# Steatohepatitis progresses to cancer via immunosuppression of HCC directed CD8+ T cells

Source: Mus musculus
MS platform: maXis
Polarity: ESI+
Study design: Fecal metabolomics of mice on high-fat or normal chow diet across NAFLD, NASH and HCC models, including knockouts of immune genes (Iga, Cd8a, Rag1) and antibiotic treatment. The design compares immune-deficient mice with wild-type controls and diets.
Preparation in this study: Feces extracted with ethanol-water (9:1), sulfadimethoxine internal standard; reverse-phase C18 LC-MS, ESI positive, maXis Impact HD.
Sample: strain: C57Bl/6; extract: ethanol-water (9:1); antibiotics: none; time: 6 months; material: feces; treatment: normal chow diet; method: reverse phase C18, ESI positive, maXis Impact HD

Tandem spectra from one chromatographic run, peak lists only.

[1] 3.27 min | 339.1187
86.096 7
117.067 7
133.065 11
144.084 8
153.128 6
183.142 6
188.080 7
192.072 6
209.122 7
225.160 7
235.071 7
245.114 8
245.157 8
247.060 10
265.138 8
266.140 13
283.167 7
289.085 8
289.148 6
292.090 6
299.086 6
301.135 12
319.198 6
320.173 11
328.201 7
337.155 9
337.185 10
339.119 100

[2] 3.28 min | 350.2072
109.051 12
110.078 12
114.037 15
127.039 15
130.064 22
134.054 12
148.108 16
157.099 12
174.101 16
180.100 18
189.051 19
192.150 13
220.170 14
267.181 12
268.181 21
285.176 18
286.188 62
289.777 13
290.215 13
304.137 14
304.204 76
305.200 19
328.062 19
332.132 17
332.269 14
334.206 16
340.166 13
348.188 100

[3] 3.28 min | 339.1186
99.044 11
115.055 15
119.047 12
121.062 14
149.060 12
168.114 11
177.110 16
187.118 11
188.100 12
204.778 18
210.089 11
218.106 12
225.129 15
231.056 11
266.119 23
272.171 18
301.187 11
304.124 13
306.174 15
313.714 11
321.129 12
330.694 13
334.826 15
337.103 11
337.128 19
337.158 24
337.196 12
339.117 100

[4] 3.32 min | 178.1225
81.071 11
119.050 17
121.063 8
132.000 8
138.063 10
152.962 10
162.952 8
178.123 100

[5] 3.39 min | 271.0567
84.081 52
107.046 54
124.039 46
127.923 66
129.067 54
131.066 62
135.008 48
145.106 50
149.128 46
153.132 56
161.102 48
166.050 74
169.060 46
184.064 66
185.058 64
185.099 68
191.066 88
196.146 56
209.126 52
217.135 66
219.061 48
219.109 68
221.083 48
233.116 48
238.094 100
245.082 48
247.154 56
250.113 62

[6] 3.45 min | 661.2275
137.130 6
151.040 5
171.111 7
180.031 5
241.799 5
249.092 9
253.086 9
267.099 36
271.099 9
275.778 5
284.139 8
295.095 100
296.095 16
313.105 65
314.110 21
325.074 5
331.115 27
378.076 5
423.212 5
465.292 8
465.694 5
538.758 6
546.335 5
573.781 5
576.377 5
593.317 5
659.265 5
659.302 8

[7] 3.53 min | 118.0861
105.019 15
118.086 100

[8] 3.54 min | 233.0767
79.054 9
82.073 5
93.069 7
100.993 5
110.071 5
114.066 7
120.082 5
120.093 7
122.060 7
127.039 7
131.072 8
133.066 6
134.049 9
135.117 9
137.097 8
145.100 5
156.075 14
168.079 7
172.122 7
174.106 7
183.020 7
189.148 6
190.081 7
201.095 12
208.145 7
208.999 6
224.144 11
233.078 100

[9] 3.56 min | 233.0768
109.099 7
111.044 8
113.965 6
131.086 9
140.107 8
144.994 7
145.101 7
157.077 8
157.116 9
160.069 13
160.115 11
176.058 7
176.101 8
192.090 8
201.097 8
202.133 9
205.013 7
210.110 15
211.085 9
213.086 13
215.055 10
218.058 9
219.029 11
220.065 9
223.099 8
227.081 11
229.077 9
233.076 100

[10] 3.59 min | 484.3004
84.082 6
156.077 6
159.114 3
174.131 3
175.102 3
185.094 5
195.099 3
215.147 4
330.216 4
359.141 4
361.182 4
374.168 3
395.174 3
427.176 3
436.798 4
438.298 8
438.700 4
439.293 5
464.316 5
466.283 5
467.243 5
470.466 4
473.228 3
479.871 4
482.202 4
482.297 20
482.709 4
484.299 100

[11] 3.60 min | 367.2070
88.037 10
107.049 7
123.115 7
124.077 8
130.042 7
130.062 7
142.086 7
147.119 10
166.125 7
176.121 12
214.146 8
219.158 7
231.093 8
234.075 7
269.121 8
287.124 10
291.125 7
303.191 6
310.095 8
321.179 7
328.766 7
331.169 7
345.129 12
353.678 10
356.271 7
365.158 7
365.197 7
367.206 100

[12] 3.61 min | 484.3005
110.070 4
112.086 4
116.069 3
149.065 3
156.076 19
166.083 4
173.128 4
193.120 4
205.129 4
213.122 4
253.133 3
279.098 3
331.122 4
338.143 3
402.205 3
438.290 11
456.334 4
459.776 3
464.246 4
464.307 5
474.767 6
481.318 4
482.155 3
482.186 5
482.245 5
482.284 22
482.324 7
484.301 100

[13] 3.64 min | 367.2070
123.115 17
128.969 11
148.113 12
151.118 15
160.111 12
169.101 27
189.125 10
201.051 11
203.110 18
215.119 10
219.150 13
221.090 16
221.150 12
243.110 12
255.111 15
271.130 13
281.098 10
287.098 10
287.158 11
306.099 12
315.114 11
337.134 12
339.226 11
348.187 16
349.078 15
349.202 29
365.164 25
367.206 100

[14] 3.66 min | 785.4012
132.082 40
133.089 13
213.121 30
219.153 10
223.143 12
247.190 10
256.183 8
287.124 8
288.137 20
320.152 9
359.217 10
380.166 10
381.107 13
387.204 53
399.136 8
415.216 8
522.214 8
528.224 9
545.292 31
549.161 9
573.286 34
574.287 13
575.297 10
628.781 9
641.658 10
746.390 9
781.812 11
785.398 100

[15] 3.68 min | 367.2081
79.055 7
111.064 9
133.101 9
150.051 11
150.974 7
163.119 11
166.088 9
175.107 16
180.098 8
204.065 9
205.121 10
212.116 7
233.165 15
235.148 13
237.111 12
243.168 8
268.199 8
285.189 8
291.137 10
331.200 10
335.709 12
342.139 7
350.233 8
358.691 13
364.674 9
365.129 15
365.203 10
367.206 100

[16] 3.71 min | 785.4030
132.084 49
133.087 6
213.123 9
243.095 4
254.045 5
269.163 4
284.142 4
288.135 34
289.137 6
299.149 5
385.165 5
387.205 38
388.209 6
389.200 5
394.235 4
399.205 4
530.327 5
545.294 8
573.284 36
574.281 9
616.235 4
635.505 4
679.953 5
782.340 9
782.412 5
783.253 5
783.350 10
785.402 100

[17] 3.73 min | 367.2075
86.097 13
107.047 10
119.085 19
121.060 9
131.096 9
144.085 12
149.078 17
166.087 11
179.103 9
186.096 16
187.111 15
199.118 17
217.130 12
227.111 10
244.164 9
255.120 9
293.133 9
293.189 14
333.189 9
346.217 10
347.190 20
350.146 10
350.221 17
361.187 19
365.193 21
365.247 9
365.292 10
367.206 100

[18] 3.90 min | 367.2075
87.056 7
109.103 10
126.024 9
135.078 8
171.120 11
184.074 8
184.139 7
188.106 9
192.075 7
195.118 7
209.157 8
238.137 9
250.204 8
253.122 7
265.099 7
267.185 7
273.094 13
283.848 8
287.158 9
296.167 7
309.860 11
343.101 12
349.166 7
349.198 10
351.216 7
365.196 15
365.232 9
367.204 100

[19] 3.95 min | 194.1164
95.062 8
123.076 8
135.040 15
154.075 5
174.144 10
177.055 6
177.146 6
178.078 11
186.114 10
194.114 100

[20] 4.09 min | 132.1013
86.097 100
99.003 6
113.966 23
130.032 8
132.100 100

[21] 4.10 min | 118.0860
117.019 15
118.059 6
118.086 100

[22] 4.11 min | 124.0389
84.960 6
124.038 100

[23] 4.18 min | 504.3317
107.084 14
121.064 15
133.100 23
150.102 18
151.111 17
161.093 16
173.132 26
180.099 22
189.127 12
212.161 11
215.114 12
215.140 12
245.145 12
253.137 12
270.191 11
291.205 16
293.214 12
295.206 13
315.080 13
422.303 14
439.282 26
466.692 11
469.292 12
483.197 12
484.280 12
485.323 17
487.250 14
504.329 100

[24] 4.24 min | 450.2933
130.081 5
135.116 6
142.091 3
156.076 12
175.084 3
191.074 4
198.161 3
239.176 3
289.218 3
291.079 4
309.179 4
330.207 4
374.146 4
386.113 5
392.201 4
393.168 3
399.047 4
403.088 4
404.235 6
404.292 5
405.306 4
406.300 4
431.247 4
435.278 5
447.132 3
448.238 5
448.279 7
450.295 100

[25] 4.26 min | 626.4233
125.081 6
169.132 5
185.123 8
200.182 5
216.132 5
272.120 6
298.211 9
310.214 9
325.113 5
329.063 10
329.218 5
399.249 6
411.294 6
442.317 5
445.140 6
451.317 5
494.325 5
513.341 5
527.237 6
532.232 5
558.239 7
586.212 5
605.291 5
608.408 11
611.397 5
623.296 6
624.146 5
626.420 100

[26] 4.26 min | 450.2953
110.070 6
111.075 4
121.083 3
140.070 5
141.115 4
147.045 3
156.074 7
199.105 3
246.090 3
263.167 3
265.085 3
275.199 3
288.169 3
308.159 3
313.184 4
331.086 3
341.099 3
364.659 4
386.282 3
404.289 12
405.279 3
415.351 3
435.281 4
447.274 6
447.294 5
448.223 5
448.273 20
450.294 100

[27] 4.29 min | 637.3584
126.090 10
214.125 11
246.129 11
286.055 10
288.138 13
331.163 11
335.199 14
337.117 13
339.133 16
343.163 19
344.168 12
348.197 16
388.189 15
394.222 12
452.213 11
466.232 100
467.240 63
468.250 27
469.257 11
473.325 11
589.309 15
591.274 11
591.317 80
592.324 22
593.322 10
603.276 24
634.657 12
637.359 61

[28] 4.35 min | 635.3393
177.054 12
269.125 13
297.121 12
303.168 13
330.080 13
342.152 13
346.193 23
357.138 12
358.150 20
387.190 100
388.197 47
392.191 16
406.217 18
464.215 29
465.224 45
466.230 41
467.235 12
468.257 13
478.193 12
510.264 34
511.259 40
589.295 66
590.310 25
591.315 27
592.304 20
603.282 29
609.283 16
633.318 18

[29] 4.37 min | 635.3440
171.112 8
281.126 9
331.165 7
333.183 10
339.124 7
341.146 7
346.199 9
357.136 15
358.150 17
359.153 10
387.190 100
388.194 23
389.203 8
406.216 8
438.188 11
464.215 22
465.223 23
466.233 17
467.245 11
481.256 8
510.253 22
511.263 20
589.301 52
591.317 16
603.288 12
633.290 9
633.328 9
635.342 61

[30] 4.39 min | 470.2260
119.082 7
133.101 6
147.121 6
158.115 8
161.080 6
173.127 8
186.133 6
187.146 7
188.147 8
189.129 6
191.112 6
213.135 6
231.029 6
231.136 7
303.051 22
327.131 7
345.143 100
346.143 10
392.055 6
423.171 15
424.183 7
426.260 9
437.301 11
451.323 6
453.301 6
455.312 13
467.232 7
468.305 19
